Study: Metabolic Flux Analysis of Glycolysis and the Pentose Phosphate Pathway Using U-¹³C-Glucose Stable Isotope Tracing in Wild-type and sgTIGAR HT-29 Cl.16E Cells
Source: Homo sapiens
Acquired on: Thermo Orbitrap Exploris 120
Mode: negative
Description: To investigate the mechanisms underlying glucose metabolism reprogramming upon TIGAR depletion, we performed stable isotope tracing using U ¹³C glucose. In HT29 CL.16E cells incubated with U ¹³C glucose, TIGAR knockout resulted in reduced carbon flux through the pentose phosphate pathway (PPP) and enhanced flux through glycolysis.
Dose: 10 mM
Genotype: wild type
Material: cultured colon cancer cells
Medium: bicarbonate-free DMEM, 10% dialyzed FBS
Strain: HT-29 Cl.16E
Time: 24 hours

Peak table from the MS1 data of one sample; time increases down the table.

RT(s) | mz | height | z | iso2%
2 | 168.989 | 6.5e5 | - | -
3 | 119.947 | 4.3e5 | - | -
4 | 162.839 | 2.6e5 | - | -
4 | 134.047 | 2.3e5 | - | -
4 | 116.929 | 4.0e5 | - | -
4 | 232.975 | 5.0e5 | 1 | -
4 | 187.861 | 3.2e5 | - | -
4 | 160.842 | 2.9e5 | - | -
4 | 189.858 | 2.1e5 | - | -
6 | 112.052 | 4.4e5 | - | -
6 | 116.929 | 4.4e5 | - | -
6 | 119.947 | 4.4e5 | - | -
7 | 85.004 | 2.8e5 | - | -
7 | 116.929 | 4.3e5 | - | -
9 | 112.052 | 4.4e5 | - | -
10 | 116.929 | 4.5e5 | - | -
11 | 116.929 | 4.8e5 | - | -
11 | 168.989 | 6.5e5 | - | -
12 | 112.052 | 4.1e5 | - | -
12 | 119.947 | 4.0e5 | - | -
13 | 168.989 | 6.8e5 | - | -
13 | 119.947 | 4.5e5 | - | -
14 | 143.991 | 3.9e5 | - | -
15 | 116.929 | 4.7e5 | - | -
15 | 112.052 | 3.9e5 | - | -
16 | 143.991 | 3.8e5 | - | -
17 | 116.929 | 4.5e5 | - | -
17 | 134.047 | 2.1e5 | - | -
20 | 915.599 | 1.2e6 | 1 | 22
20 | 773.588 | 4.3e5 | 1 | -
20 | 209.949 | 3.6e5 | - | -
20 | 243.899 | 3.6e5 | - | -
20 | 555.384 | 3.1e5 | - | -
20 | 711.448 | 3.1e5 | 1 | -
20 | 293.175 | 2.4e5 | - | -
20 | 625.061 | 1.4e6 | 1 | 28
20 | 425.306 | 1.3e6 | 1 | -
20 | 661.439 | 1.2e6 | 1 | -
20 | 585.329 | 8.7e5 | 1 | 14
20 | 149.010 | 8.0e5 | - | -
20 | 611.063 | 6.6e5 | 1 | -
20 | 564.344 | 6.2e5 | - | -
20 | 659.166 | 3.2e5 | - | -
20 | 134.047 | 2.4e5 | - | -
20 | 723.178 | 2.3e5 | - | -
20 | 438.949 | 2.1e5 | - | -
20 | 595.154 | 2.1e5 | - | -
20 | 404.988 | 2.0e5 | - | -
20 | 165.041 | 1.2e6 | - | -
20 | 623.065 | 1.2e6 | 1 | -
20 | 555.286 | 8.5e5 | 1 | -
20 | 718.417 | 4.7e5 | 1 | -
20 | 822.933 | 3.4e5 | - | -
20 | 656.947 | 3.1e5 | - | -
20 | 436.952 | 2.7e5 | - | -
20 | 479.374 | 2.7e5 | - | -
20 | 447.120 | 2.6e5 | - | -
20 | 461.015 | 2.0e5 | - | -
20 | 978.594 | 2.0e5 | 1 | -
20 | 220.147 | 2.0e5 | - | -
21 | 862.445 | 2.1e6 | 1 | 20
21 | 242.176 | 1.7e6 | 1 | -
21 | 543.296 | 1.5e6 | 1 | -
21 | 449.135 | 1.5e6 | 1 | -
21 | 570.260 | 1.4e6 | 1 | -
21 | 402.135 | 9.7e5 | 1 | -
21 | 558.260 | 9.0e5 | 1 | -
21 | 373.045 | 8.7e5 | - | -
21 | 375.185 | 7.6e5 | - | -
21 | 157.123 | 5.9e5 | - | -
21 | 567.286 | 5.2e5 | 1 | -
21 | 447.064 | 5.2e5 | 1 | -
21 | 313.078 | 4.9e5 | - | -
21 | 518.967 | 4.3e5 | - | -
21 | 381.247 | 3.5e5 | - | -
21 | 534.263 | 3.4e5 | - | -
21 | 291.091 | 2.9e5 | - | -
21 | 626.511 | 2.8e5 | - | -
21 | 402.990 | 2.1e5 | - | -
21 | 874.445 | 1.9e6 | 1 | 21
21 | 91.022 | 1.4e6 | - | -
21 | 297.047 | 9.9e5 | - | -
21 | 628.036 | 8.1e5 | - | -
21 | 626.039 | 7.3e5 | 1 | -
21 | 225.008 | 4.8e5 | - | -
21 | 437.241 | 4.5e5 | - | -
21 | 451.151 | 4.0e5 | - | -
21 | 468.970 | 3.8e5 | - | -
21 | 734.412 | 3.4e5 | - | -
21 | 372.161 | 3.2e5 | - | -
21 | 126.905 | 3.1e5 | - | -
21 | 601.017 | 2.7e5 | - | -
21 | 368.235 | 2.4e5 | - | -
21 | 395.262 | 2.4e5 | - | -
21 | 367.358 | 2.3e5 | - | -
21 | 866.506 | 2.0e5 | - | -
21 | 233.155 | 1.9e6 | 1 | -
21 | 250.145 | 1.7e6 | 1 | -
21 | 116.929 | 1.5e6 | - | -
21 | 434.266 | 1.2e6 | 1 | -
21 | 359.165 | 1.1e6 | - | -
21 | 507.288 | 8.8e5 | - | -
21 | 410.222 | 6.9e5 | - | -
21 | 413.338 | 5.8e5 | - | -
21 | 878.440 | 4.7e5 | - | -
21 | 547.307 | 4.5e5 | - | -
21 | 322.210 | 4.5e5 | - | -
21 | 678.386 | 4.3e5 | - | -
21 | 333.150 | 4.1e5 | - | -
21 | 429.195 | 3.8e5 | - | -
21 | 527.088 | 3.7e5 | - | -
21 | 475.262 | 3.3e5 | - | -
21 | 599.020 | 2.7e5 | - | -
21 | 457.296 | 2.3e5 | - | -
21 | 219.175 | 2.2e5 | - | -
21 | 371.066 | 2.1e5 | - | -
21 | 457.227 | 2.1e5 | - | -
21 | 269.139 | 2.1e5 | - | -
22 | 504.368 | 1.6e6 | 1 | -
22 | 899.346 | 1.5e6 | 1 | 97
22 | 221.155 | 1.4e6 | 1 | -
22 | 911.346 | 1.2e6 | 1 | 70
22 | 498.347 | 1.1e6 | - | -
22 | 385.307 | 8.5e5 | - | -
22 | 819.518 | 7.8e5 | - | -
22 | 820.521 | 6.6e5 | - | -
22 | 413.197 | 6.0e5 | - | -
22 | 825.538 | 5.9e5 | - | -
22 | 421.226 | 5.3e5 | - | -
22 | 302.165 | 5.1e5 | - | -
22 | 277.166 | 4.7e5 | - | -
22 | 378.157 | 4.7e5 | - | -
22 | 418.973 | 4.7e5 | - | -
22 | 345.150 | 4.4e5 | - | -
22 | 459.231 | 4.2e5 | - | -
22 | 349.242 | 3.5e5 | - | -
22 | 390.240 | 3.4e5 | - | -
22 | 353.317 | 3.0e5 | - | -
22 | 529.317 | 2.6e5 | - | -
22 | 449.173 | 2.4e5 | - | -
22 | 503.364 | 2.0e6 | - | -
22 | 501.357 | 1.6e6 | - | -
22 | 309.280 | 1.2e6 | - | -
22 | 497.344 | 1.1e6 | - | -
22 | 496.341 | 9.1e5 | - | -
22 | 492.046 | 8.6e5 | - | -
22 | 337.311 | 8.1e5 | - | -
22 | 356.281 | 4.6e5 | - | -
22 | 359.154 | 3.6e5 | - | -
22 | 499.351 | 1.6e6 | - | -
22 | 719.243 | 1.3e6 | - | -
22 | 495.337 | 9.1e5 | - | -
22 | 658.516 | 6.8e5 | - | -
22 | 297.280 | 6.6e5 | - | -
22 | 307.264 | 6.2e5 | - | -
22 | 481.300 | 5.5e5 | - | -
22 | 427.053 | 5.1e5 | - | -
22 | 471.062 | 1.5e6 | - | -
22 | 224.028 | 1.4e6 | - | -
22 | 669.437 | 1.1e6 | - | -
22 | 729.297 | 1.1e6 | - | -
22 | 311.296 | 9.5e5 | - | -
22 | 425.056 | 8.5e5 | - | -
22 | 745.502 | 8.4e5 | - | -
22 | 350.125 | 8.1e5 | - | -
22 | 753.297 | 7.5e5 | - | -
22 | 506.374 | 7.5e5 | - | -
22 | 613.541 | 6.1e5 | - | -
22 | 420.145 | 6.0e5 | - | -
22 | 346.207 | 6.0e5 | - | -
22 | 656.500 | 5.8e5 | - | -
22 | 472.056 | 5.8e5 | - | -
22 | 295.264 | 5.6e5 | - | -
22 | 773.533 | 5.3e5 | - | -
22 | 167.144 | 5.0e5 | - | -
22 | 385.236 | 4.9e5 | - | -
22 | 409.236 | 4.6e5 | - | -
23 | 312.172 | 1.8e6 | - | -
23 | 685.290 | 1.5e6 | 1 | -
23 | 267.273 | 1.3e6 | - | -
23 | 297.302 | 1.3e6 | - | -
23 | 295.296 | 1.2e6 | 1 | -
23 | 299.318 | 1.1e6 | - | -
23 | 270.252 | 9.5e5 | - | -
23 | 630.485 | 9.5e5 | - | -
23 | 309.174 | 9.5e5 | - | -
23 | 297.311 | 9.0e5 | - | -
23 | 395.244 | 8.9e5 | - | -
23 | 341.270 | 8.1e5 | - | -
23 | 751.248 | 7.2e5 | - | -
23 | 347.151 | 7.0e5 | - | -
23 | 559.471 | 5.7e5 | - | -
23 | 75.700 | 5.6e5 | - | -
23 | 277.181 | 5.4e5 | - | -
23 | 116.025 | 5.1e5 | - | -
23 | 585.510 | 4.8e5 | - | -
23 | 295.305 | 4.6e5 | - | -
23 | 737.232 | 4.6e5 | - | -
23 | 842.592 | 4.6e5 | - | -
23 | 240.059 | 4.4e5 | - | -
